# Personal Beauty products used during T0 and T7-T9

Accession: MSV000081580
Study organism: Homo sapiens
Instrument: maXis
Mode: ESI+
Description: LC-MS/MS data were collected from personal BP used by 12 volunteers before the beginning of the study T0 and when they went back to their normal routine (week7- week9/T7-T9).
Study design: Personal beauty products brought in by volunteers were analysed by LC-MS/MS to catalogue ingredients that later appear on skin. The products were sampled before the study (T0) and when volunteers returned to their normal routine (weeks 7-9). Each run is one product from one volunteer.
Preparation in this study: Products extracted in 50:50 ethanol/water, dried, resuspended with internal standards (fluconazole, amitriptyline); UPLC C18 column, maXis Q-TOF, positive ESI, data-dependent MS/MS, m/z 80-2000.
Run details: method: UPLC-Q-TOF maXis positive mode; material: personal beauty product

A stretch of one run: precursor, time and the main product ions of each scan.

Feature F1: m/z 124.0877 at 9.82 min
large, above 33% of base peak | 124.087
small, below 8% | 105.949

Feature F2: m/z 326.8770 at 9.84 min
large, above 33% of base peak | 80.944	90.975	105.939	158.963	190.909	235.898	255.151	264.889	281.911	284.927	302.878	308.303
medium, 8-33% | 126.972	203.801	233.897	256.821	261.897	263.881	282.903	303.086	325.271

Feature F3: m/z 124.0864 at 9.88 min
large, above 33% of base peak | 124.087
small, below 8% | 91.046

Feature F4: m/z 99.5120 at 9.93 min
large, above 33% of base peak | 98.948	98.981	99.092
medium, 8-33% | 99.929

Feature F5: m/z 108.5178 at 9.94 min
large, above 33% of base peak | 98.509	99.511

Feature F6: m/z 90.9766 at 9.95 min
large, above 33% of base peak | 88.024
medium, 8-33% | 78.997	79.017	88.003	88.999
small, below 8% | 79.045

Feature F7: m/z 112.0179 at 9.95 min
large, above 33% of base peak | 97.010	98.007	100.014	106.015	109.019	110.017
medium, 8-33% | 79.995	88.004	89.001	99.002	101.011	108.011	112.016
small, below 8% | 84.950	88.023	91.009	98.962	100.068	100.957	109.039

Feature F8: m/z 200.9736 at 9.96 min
large, above 33% of base peak | 128.952	133.972	156.981	159.946	177.979	182.959	200.971
medium, 8-33% | 126.967	132.964	135.944	136.982	137.965	143.963	144.001	146.964	153.961	155.985	158.958	160.952	161.970	167.976	176.972	177.954	177.962	178.965	180.932	184.984	187.965

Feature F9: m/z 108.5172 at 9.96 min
large, above 33% of base peak | 98.013
medium, 8-33% | 78.000	87.003	89.008	97.887
small, below 8% | 89.932	90.947	95.011	96.012	97.975	97.991	98.962	99.967	100.011	103.013

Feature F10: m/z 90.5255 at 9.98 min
large, above 33% of base peak | 79.017	87.004	88.023
medium, 8-33% | 80.018	87.019	88.003
small, below 8% | 85.932	86.885	87.039	89.003	89.019

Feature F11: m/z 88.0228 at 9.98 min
large, above 33% of base peak | 76.934	78.997	79.997	83.973	86.007

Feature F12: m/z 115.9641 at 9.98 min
large, above 33% of base peak | 74.937	115.964
medium, 8-33% | 75.949	92.958	97.948	98.954	102.946	103.015

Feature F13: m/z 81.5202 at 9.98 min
large, above 33% of base peak | 79.016	79.521
medium, 8-33% | 79.149

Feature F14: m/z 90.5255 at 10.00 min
large, above 33% of base peak | 79.017	87.004	88.023
medium, 8-33% | 78.004	78.930	78.997	89.002
small, below 8% | 75.947

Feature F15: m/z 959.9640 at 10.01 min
large, above 33% of base peak | 546.570	758.461	798.916	858.020	959.953
medium, 8-33% | 109.095	159.970	228.795	230.895	235.949	261.930	268.864	315.821	375.824	381.804	485.163	507.721	575.079	736.094	750.043	751.508	751.808	796.013	799.539	826.155	836.225	845.905	874.462
